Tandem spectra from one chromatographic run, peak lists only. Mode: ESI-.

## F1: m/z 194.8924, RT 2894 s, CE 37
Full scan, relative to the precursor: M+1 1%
s [above 40% of base peak]: 126.9051
w [below 10%]: 72.5561 / 119.4280 / 163.4314

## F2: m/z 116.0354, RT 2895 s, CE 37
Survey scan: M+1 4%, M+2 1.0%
s [above 40% of base peak]: 61.0537 / 71.8864 / 93.6873

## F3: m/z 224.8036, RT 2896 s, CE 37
s [above 40% of base peak]: 126.9052 / 224.8037
w [below 10%]: 72.3970 / 75.5177 / 77.4022 / 80.4771 / 101.2065 / 154.7241 / 203.9499

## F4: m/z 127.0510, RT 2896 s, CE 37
s [above 40% of base peak]: 126.9051
w [below 10%]: 127.0474

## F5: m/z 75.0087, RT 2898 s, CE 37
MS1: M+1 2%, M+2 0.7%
s [above 40% of base peak]: 75.0088
w [below 10%]: 72.9931

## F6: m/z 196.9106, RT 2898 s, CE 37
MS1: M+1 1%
s [above 40% of base peak]: 126.9052
w [below 10%]: 50.3446 / 57.2266 / 64.2539 / 71.8684 / 97.5736 / 101.1611 / 171.6518 / 184.8732 / 196.9117

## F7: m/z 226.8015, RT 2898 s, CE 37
s [above 40% of base peak]: 126.9053 / 226.8014
w [below 10%]: 106.0679 / 126.0263 / 129.0173 / 138.0700

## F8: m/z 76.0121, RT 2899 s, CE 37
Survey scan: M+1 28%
s [above 40% of base peak]: 76.0120
m [10-40%]: 60.0612 / 72.1700

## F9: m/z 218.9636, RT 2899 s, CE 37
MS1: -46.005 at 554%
s [above 40% of base peak]: 58.4143 / 68.6086 / 103.3796 / 104.7196 / 106.7333 / 118.8632 / 154.9477 / 161.7214 / 173.6496 / 181.9639 / 200.6636
m [10-40%]: 55.6677 / 62.1462 / 90.2838

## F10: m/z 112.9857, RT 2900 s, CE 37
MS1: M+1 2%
s [above 40% of base peak]: 68.9956

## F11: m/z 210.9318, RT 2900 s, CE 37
s [above 40% of base peak]: 175.6601 / 192.6365

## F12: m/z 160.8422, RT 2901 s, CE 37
s [above 40% of base peak]: 160.8420
m [10-40%]: 72.7248
w [below 10%]: 54.5476 / 64.5077 / 88.0770 / 90.9723 / 110.5898

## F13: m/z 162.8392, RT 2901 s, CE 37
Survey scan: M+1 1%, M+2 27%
s [above 40% of base peak]: 162.8393
m [10-40%]: 72.2916
w [below 10%]: 104.3034 / 121.7609

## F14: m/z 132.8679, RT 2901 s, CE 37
s [above 40% of base peak]: 132.8681
m [10-40%]: 71.0139
w [below 10%]: 57.8246 / 67.4485 / 73.1627 / 75.4032 / 103.5940

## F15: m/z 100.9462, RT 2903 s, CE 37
s [above 40% of base peak]: 100.9462
w [below 10%]: 71.2869 / 84.9513

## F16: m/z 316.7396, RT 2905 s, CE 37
s [above 40% of base peak]: 316.7397
m [10-40%]: 126.9051
w [below 10%]: 171.1666

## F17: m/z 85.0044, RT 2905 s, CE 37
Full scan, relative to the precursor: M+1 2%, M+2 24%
s [above 40% of base peak]: 85.0044
w [below 10%]: 57.9932 / 72.1838 / 72.1873

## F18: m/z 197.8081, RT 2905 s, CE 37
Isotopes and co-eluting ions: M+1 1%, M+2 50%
s [above 40% of base peak]: 162.8394 / 197.8082
m [10-40%]: 160.8423
w [below 10%]: 71.0391 / 85.9790 / 91.1171 / 130.0872 / 196.2425

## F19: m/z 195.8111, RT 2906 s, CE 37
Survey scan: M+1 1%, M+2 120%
s [above 40% of base peak]: 160.8424 / 195.8115
w [below 10%]: 54.0855 / 113.0803 / 158.8464

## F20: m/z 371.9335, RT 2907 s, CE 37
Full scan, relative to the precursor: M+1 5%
s [above 40% of base peak]: 126.9051

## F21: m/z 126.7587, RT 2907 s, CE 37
s [above 40% of base peak]: 126.9051

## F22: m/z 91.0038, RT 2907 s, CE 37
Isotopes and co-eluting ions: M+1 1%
s [above 40% of base peak]: 51.0917 / 55.0169

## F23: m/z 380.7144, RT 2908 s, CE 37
s [above 40% of base peak]: 126.9052
m [10-40%]: 380.7152
w [below 10%]: 71.6591

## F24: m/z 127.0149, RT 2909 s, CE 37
s [above 40% of base peak]: 126.9052
w [below 10%]: 127.0514

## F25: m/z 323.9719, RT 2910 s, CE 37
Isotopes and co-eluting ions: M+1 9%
s [above 40% of base peak]: 126.9051
w [below 10%]: 63.0210 / 102.0560 / 103.9328 / 165.8902 / 251.9511

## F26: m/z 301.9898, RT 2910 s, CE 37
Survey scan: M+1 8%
s [above 40% of base peak]: 126.9052
w [below 10%]: 174.2229 / 242.5735 / 277.6670

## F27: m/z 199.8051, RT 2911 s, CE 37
s [above 40% of base peak]: 162.8393 / 164.8363 / 199.8053
w [below 10%]: 77.9531

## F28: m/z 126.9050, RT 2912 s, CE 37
s [above 40% of base peak]: 126.9050

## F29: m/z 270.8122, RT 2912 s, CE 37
s [above 40% of base peak]: 126.9051
w [below 10%]: 71.0061 / 169.1126 / 270.8124

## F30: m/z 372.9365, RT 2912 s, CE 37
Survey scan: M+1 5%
s [above 40% of base peak]: 126.9051
w [below 10%]: 52.5077 / 56.5986 / 75.6459 / 87.9973 / 278.6860

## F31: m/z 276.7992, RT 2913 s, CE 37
s [above 40% of base peak]: 126.9051 / 276.7995
w [below 10%]: 70.5467 / 70.5511

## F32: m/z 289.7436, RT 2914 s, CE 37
s [above 40% of base peak]: 162.8394
w [below 10%]: 82.5493 / 88.5415 / 98.9595 / 108.4039 / 114.3477 / 116.2180 / 120.9759 / 123.4499 / 151.6897 / 159.3886 / 196.4823

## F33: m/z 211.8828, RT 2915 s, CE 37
s [above 40% of base peak]: 126.9052
m [10-40%]: 211.8832
w [below 10%]: 58.1680 / 66.3207 / 71.6790 / 74.7663 / 94.7367 / 97.3890 / 111.2995 / 126.2026 / 138.2544 / 187.5397

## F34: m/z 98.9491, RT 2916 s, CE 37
s [above 40% of base peak]: 98.9492
w [below 10%]: 82.9542

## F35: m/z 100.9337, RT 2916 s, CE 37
s [above 40% of base peak]: 84.9512

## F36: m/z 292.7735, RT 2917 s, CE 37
s [above 40% of base peak]: 126.9052
m [10-40%]: 292.7737
w [below 10%]: 118.1951 / 212.7842

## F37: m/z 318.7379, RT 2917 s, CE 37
s [above 40% of base peak]: 318.7376
m [10-40%]: 126.9051
w [below 10%]: 141.8472 / 213.7645

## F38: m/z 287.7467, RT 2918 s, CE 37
s [above 40% of base peak]: 160.8422
w [below 10%]: 62.6250 / 80.1773 / 82.0252 / 86.5154 / 120.6521

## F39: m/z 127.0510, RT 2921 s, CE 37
s [above 40% of base peak]: 126.9051
w [below 10%]: 127.0496

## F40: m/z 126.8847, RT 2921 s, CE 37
s [above 40% of base peak]: 126.9051

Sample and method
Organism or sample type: Mus musculus
MS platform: Thermo Q Exactive Plus Orbitrap
Genotype: wild type
Material: primary hepatocytes
Treatment: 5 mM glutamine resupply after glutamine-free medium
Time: 60 min after glutamine
This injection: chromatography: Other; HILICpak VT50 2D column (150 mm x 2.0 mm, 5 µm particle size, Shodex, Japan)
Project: GLS2KO vs WT mouse hepatocytes
Accession: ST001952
